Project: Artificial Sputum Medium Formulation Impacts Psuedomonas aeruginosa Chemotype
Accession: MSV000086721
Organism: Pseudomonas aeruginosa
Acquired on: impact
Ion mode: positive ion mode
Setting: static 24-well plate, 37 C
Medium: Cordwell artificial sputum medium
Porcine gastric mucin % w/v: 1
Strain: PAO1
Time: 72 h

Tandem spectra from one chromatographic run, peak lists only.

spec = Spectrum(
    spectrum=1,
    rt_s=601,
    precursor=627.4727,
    mzs=[308.2567, 377.2790, 627.4734, 233.1897, 309.2609, 378.2815, 102.0550, 525.8942, 196.1324, 310.2661],
    intensities=[100, 38, 24, 15, 15, 9, 6, 6, 3, 3]
)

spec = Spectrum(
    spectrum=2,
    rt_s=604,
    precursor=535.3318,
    mzs=[363.1719, 307.1077, 497.2798, 419.2353, 282.2795, 364.1734, 251.0477, 420.2378, 308.1116, 475.3001, 281.2957, 365.1796, 299.3047, 441.2156, 498.2821, 457.3513, 533.3506, 300.3076],
    intensities=[100, 50, 47, 30, 26, 25, 19, 11, 9, 9, 7, 7, 6, 6, 6, 5, 3, 3]
)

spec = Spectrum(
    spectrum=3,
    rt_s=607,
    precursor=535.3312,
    mzs=[363.1715, 307.1104, 497.2804, 419.2353, 364.1748, 251.0478, 282.2789, 420.2350, 308.1101, 475.2989, 281.2901, 498.2808, 252.0469, 476.2982, 533.3801, 153.0522, 533.3533],
    intensities=[100, 46, 44, 29, 23, 14, 9, 9, 9, 7, 6, 6, 5, 4, 3, 3, 3]
)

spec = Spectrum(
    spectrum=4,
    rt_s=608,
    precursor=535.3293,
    mzs=[363.1712, 307.1081, 497.2801, 419.2332, 364.1767, 282.2781, 251.0466, 475.2979, 308.1089, 420.2400, 441.2150, 476.2941, 365.1810, 498.2821],
    intensities=[100, 49, 48, 26, 21, 17, 14, 10, 9, 7, 7, 6, 5, 4]
)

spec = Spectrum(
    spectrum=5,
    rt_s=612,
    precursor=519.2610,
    mzs=[519.2614, 363.1732, 307.1075, 364.1787, 308.1108, 250.1439, 260.1623, 251.0492, 517.3730, 420.2383, 251.1464, 211.0893, 192.1123, 255.1228, 419.2346, 252.0493, 476.2998, 365.1826, 278.1369, 135.0869, 219.1748, 271.1147, 190.1242, 183.1025, 335.1872, 349.1623, 175.1033, 132.1044],
    intensities=[100, 16, 14, 13, 9, 9, 6, 6, 5, 5, 5, 5, 5, 5, 4, 4, 4, 4, 4, 4, 4, 3, 3, 3, 3, 3, 3, 2]
)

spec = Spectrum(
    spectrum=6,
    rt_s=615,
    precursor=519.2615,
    mzs=[519.2604, 364.1774, 363.1715, 260.1659, 307.1068, 250.1416, 517.3862, 251.0493, 308.1172, 268.1673, 419.2346, 252.0496, 365.1775, 59.0514, 167.0706, 311.1490, 233.0789, 403.2766, 149.0950, 475.3017, 251.1240, 121.0978, 276.2153, 207.1225, 517.2441, 340.2240],
    intensities=[100, 36, 24, 20, 14, 12, 10, 9, 9, 7, 7, 7, 6, 6, 5, 5, 5, 5, 5, 4, 4, 4, 4, 4, 4, 4]
)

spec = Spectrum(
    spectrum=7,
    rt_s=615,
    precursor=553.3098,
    mzs=[363.1714, 307.1082, 364.1759, 419.2341, 251.0442, 551.6345, 475.3024, 308.1129, 296.2576, 420.2411, 260.1663, 282.2771, 252.0523, 237.1146, 553.3051, 286.1800, 295.2757, 409.2226, 124.0573, 265.2730, 288.1947, 314.2852, 264.2745, 365.1739, 297.2632, 289.1995, 313.2900, 413.3087],
    intensities=[100, 65, 57, 57, 46, 35, 30, 17, 17, 17, 15, 14, 13, 12, 11, 10, 10, 10, 10, 9, 9, 9, 9, 9, 8, 8, 8, 8]
)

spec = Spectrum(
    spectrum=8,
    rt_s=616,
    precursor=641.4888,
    mzs=[233.1895, 102.0553, 641.4913, 391.2969, 234.1931, 334.2352, 392.3017, 443.2996, 166.0867, 540.4382, 393.2995, 163.1124, 211.0854, 177.1281, 374.3285],
    intensities=[100, 37, 34, 33, 26, 21, 6, 5, 5, 4, 4, 4, 4, 3, 3]
)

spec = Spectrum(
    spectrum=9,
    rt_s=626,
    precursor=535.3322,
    mzs=[363.1711, 419.2339, 307.1101, 364.1758, 282.2786, 497.2791, 475.2952, 420.2385, 299.3063, 251.0497, 365.1763, 308.1131, 441.2082, 533.3699, 123.1156, 281.2959, 110.0870, 283.2835, 476.2986, 252.0492, 445.2968, 421.2496, 101.0600, 225.0752, 135.1160],
    intensities=[100, 50, 43, 41, 22, 21, 20, 16, 15, 12, 10, 7, 6, 6, 5, 5, 5, 5, 5, 5, 5, 4, 4, 3, 3]
)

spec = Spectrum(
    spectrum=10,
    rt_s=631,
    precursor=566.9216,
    mzs=[310.3085, 282.2791, 311.3152, 299.3065, 288.1980, 327.3369, 283.2855, 137.0564, 525.8966, 309.3256, 180.0206, 305.1266, 207.0637, 61.0781, 113.0991, 211.0858, 197.0433, 375.1845, 124.1206, 239.0847, 147.1199, 320.1191, 261.1846, 265.1355, 314.9432, 470.8766, 175.1096, 526.8969],
    intensities=[100, 82, 29, 21, 18, 16, 16, 10, 9, 9, 8, 8, 7, 7, 7, 7, 7, 7, 7, 7, 7, 7, 6, 6, 6, 6, 6, 6]
)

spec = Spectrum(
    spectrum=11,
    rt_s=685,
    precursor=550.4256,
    mzs=[288.1954, 286.1801, 289.1964, 287.1801, 270.1867, 286.2607, 177.1316, 196.0808, 135.1178, 319.2295, 144.0430, 323.1119],
    intensities=[100, 83, 27, 15, 5, 4, 4, 4, 3, 3, 3, 3]
)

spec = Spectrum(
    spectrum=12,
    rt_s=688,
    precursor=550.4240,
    mzs=[288.1948, 286.1790, 289.1992, 260.1628, 550.4209, 159.0705, 295.1126],
    intensities=[100, 16, 12, 6, 6, 3, 3]
)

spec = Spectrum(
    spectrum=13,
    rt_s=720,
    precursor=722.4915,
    mzs=[685.4341, 495.2670, 551.3302, 607.3909, 552.3295, 686.4404, 608.3964, 663.4551, 496.2688, 685.5617, 664.4583],
    intensities=[100, 15, 15, 14, 6, 6, 5, 5, 4, 4, 3]
)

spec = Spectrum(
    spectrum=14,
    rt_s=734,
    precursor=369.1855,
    mzs=[369.1872, 123.0457, 165.0620, 221.1126, 255.1162, 209.0775, 281.1322, 150.1326, 295.2260, 181.0839, 279.1582],
    intensities=[100, 80, 76, 63, 63, 58, 54, 51, 50, 49, 48]
)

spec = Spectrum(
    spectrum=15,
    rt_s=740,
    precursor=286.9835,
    mzs=[175.0603, 188.0633, 146.0587, 202.0821, 186.0512, 229.1005, 176.0626, 162.0518],
    intensities=[100, 35, 33, 30, 26, 22, 21, 20]
)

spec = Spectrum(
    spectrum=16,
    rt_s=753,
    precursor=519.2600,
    mzs=[519.2618, 517.3779, 123.0415, 271.1140, 311.1055, 183.0668, 418.3416, 361.2411, 405.3410, 357.2160, 461.2861, 223.1011, 299.1133, 169.1328, 103.0130, 287.1389, 307.1554, 182.1901, 285.1603, 295.1189, 362.2776, 151.0723, 443.2339],
    intensities=[100, 4, 4, 2, 2, 2, 2, 2, 2, 2, 2, 2, 2, 2, 1, 1, 1, 1, 1, 1, 1, 1, 1]
)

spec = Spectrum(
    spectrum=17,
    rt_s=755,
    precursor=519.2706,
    mzs=[519.2690, 517.3940, 517.3594, 163.0788, 181.0831, 79.0559, 385.2317, 179.0741, 502.4398, 195.0959, 259.1324, 451.1978, 385.2043, 123.0445, 123.0796, 251.1259, 327.1848],
    intensities=[100, 3, 3, 2, 2, 2, 2, 2, 2, 2, 2, 2, 2, 1, 1, 1, 1]
)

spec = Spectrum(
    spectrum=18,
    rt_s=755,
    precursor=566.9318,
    mzs=[529.8989, 525.9064, 300.9153, 530.8947, 343.9354, 313.9240, 543.9145, 547.9097, 470.8871, 526.9017, 331.9390, 355.9351, 258.9065, 527.9034, 548.9141, 531.8986, 565.1464, 427.8699, 544.9108, 276.9200, 356.9394, 542.9125, 301.9164, 259.9041, 373.9458, 549.9159, 429.8754, 332.9392],
    intensities=[100, 87, 56, 44, 31, 30, 27, 25, 22, 19, 18, 18, 16, 15, 14, 14, 13, 11, 11, 10, 9, 9, 9, 8, 8, 8, 8, 8]
)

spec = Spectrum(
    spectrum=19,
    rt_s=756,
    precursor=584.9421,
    mzs=[525.9039, 529.9016, 526.9039, 527.9064, 300.9136, 528.9037, 543.9082, 355.9330, 547.9142, 545.9133, 343.9331, 313.9219, 356.9343, 523.9122, 544.1563, 544.9212, 427.8642, 297.9179, 69.0722, 561.9274, 311.9264, 250.1211, 256.9091, 267.1201, 525.9894, 155.0710, 315.9211, 498.8839],
    intensities=[100, 42, 39, 34, 22, 22, 21, 20, 15, 14, 12, 11, 11, 10, 10, 9, 7, 7, 6, 6, 5, 5, 5, 5, 5, 5, 5, 5]
)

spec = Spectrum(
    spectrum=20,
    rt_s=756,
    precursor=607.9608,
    mzs=[525.9039, 526.9074, 527.9064, 543.9140, 529.8997, 523.9115, 355.9398, 544.9170, 528.9046, 296.9205, 313.9252, 300.9135, 562.9270, 561.9221, 470.8859, 541.9213, 378.2781, 505.8866, 463.8692, 481.8795, 545.9121, 423.8662],
    intensities=[100, 46, 31, 26, 20, 14, 13, 13, 10, 9, 6, 6, 5, 5, 5, 4, 4, 4, 4, 3, 3, 3]
)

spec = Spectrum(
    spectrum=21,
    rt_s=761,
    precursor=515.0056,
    mzs=[186.9939, 104.9916, 268.9969, 187.9976, 270.0012],
    intensities=[100, 54, 47, 5, 4]
)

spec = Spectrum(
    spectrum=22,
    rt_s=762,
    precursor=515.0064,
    mzs=[186.9939, 104.9918, 268.9973, 187.9983],
    intensities=[100, 49, 48, 6]
)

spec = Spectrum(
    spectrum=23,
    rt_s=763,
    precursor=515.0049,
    mzs=[186.9936, 104.9913, 268.9962, 187.9968, 269.9999],
    intensities=[100, 67, 52, 5, 4]
)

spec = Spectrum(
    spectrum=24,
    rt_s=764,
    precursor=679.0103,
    mzs=[268.9962, 186.9936, 433.0011, 104.9917, 270.0004, 350.9999],
    intensities=[100, 45, 12, 12, 7, 5]
)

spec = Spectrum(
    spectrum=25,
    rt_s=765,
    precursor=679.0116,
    mzs=[268.9963, 186.9935, 433.0032, 104.9924, 350.9995, 269.9996],
    intensities=[100, 50, 16, 11, 7, 5]
)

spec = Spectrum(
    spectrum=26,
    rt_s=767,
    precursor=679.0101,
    mzs=[268.9961, 186.9936, 433.0015, 104.9916, 350.9984, 270.0002, 187.9975],
    intensities=[100, 43, 13, 11, 6, 5, 4]
)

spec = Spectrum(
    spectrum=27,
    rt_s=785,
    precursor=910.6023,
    mzs=[577.5178, 162.0761, 578.5247, 910.5964, 283.0183, 305.9832, 339.2888, 341.3006, 657.3629, 239.2409, 313.2708, 579.5208, 908.5977, 95.0878, 575.5074, 580.5204, 139.1459, 320.7557, 184.0667, 308.9346, 229.0393, 314.2811, 850.9578, 179.9867, 549.2576, 639.3337, 795.6041, 454.1700],
    intensities=[100, 62, 57, 20, 19, 18, 17, 11, 11, 10, 9, 8, 7, 7, 7, 6, 6, 6, 6, 6, 5, 5, 5, 5, 5, 5, 5, 5]
)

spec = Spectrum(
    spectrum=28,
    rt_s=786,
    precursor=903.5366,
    mzs=[577.5175, 578.5234, 313.2734, 339.2896, 575.5071, 603.5359, 129.1070, 763.4995, 184.0739, 601.5314, 583.2094, 267.1311, 583.9016, 156.0761, 165.1655, 286.9857, 293.2121, 675.9073, 155.1804, 225.1105, 552.7200, 831.5612, 269.1417, 537.8206, 514.4618, 334.0609, 642.5417, 762.5241],
    intensities=[100, 58, 34, 21, 16, 13, 11, 10, 10, 9, 8, 8, 8, 7, 7, 7, 7, 7, 7, 7, 7, 7, 6, 6, 6, 6, 6, 6]
)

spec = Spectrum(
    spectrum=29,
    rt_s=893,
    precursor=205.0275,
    mzs=[145.0074, 163.0225, 101.0173, 102.9667, 121.0050, 102.9987, 140.9850, 122.0143, 150.9543, 188.1127, 100.9953, 165.0319, 120.0125, 140.9496, 119.0280, 123.0130],
    intensities=[100, 31, 19, 11, 11, 10, 8, 7, 7, 7, 6, 6, 6, 6, 6, 5]
)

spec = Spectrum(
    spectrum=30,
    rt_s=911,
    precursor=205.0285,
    mzs=[145.0076, 102.9978, 163.0195, 102.9686, 60.9881, 146.0225, 121.0287, 142.9489, 131.0677, 127.9577, 131.9614, 105.9655, 104.9955, 80.9654, 101.0190, 107.9195, 163.9641, 150.9446, 133.9585],
    intensities=[100, 30, 28, 24, 12, 10, 9, 8, 8, 7, 7, 7, 6, 6, 6, 6, 6, 6, 5]
)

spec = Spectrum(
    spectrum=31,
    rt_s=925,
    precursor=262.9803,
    mzs=[145.0071, 98.9744, 102.9680, 163.0224, 162.9893, 114.9501, 141.0112, 101.0092, 181.9837, 184.9733, 143.0354, 116.9264, 229.1012, 144.9794, 205.0339],
    intensities=[100, 18, 13, 12, 7, 6, 6, 5, 5, 5, 5, 4, 4, 4, 4]
)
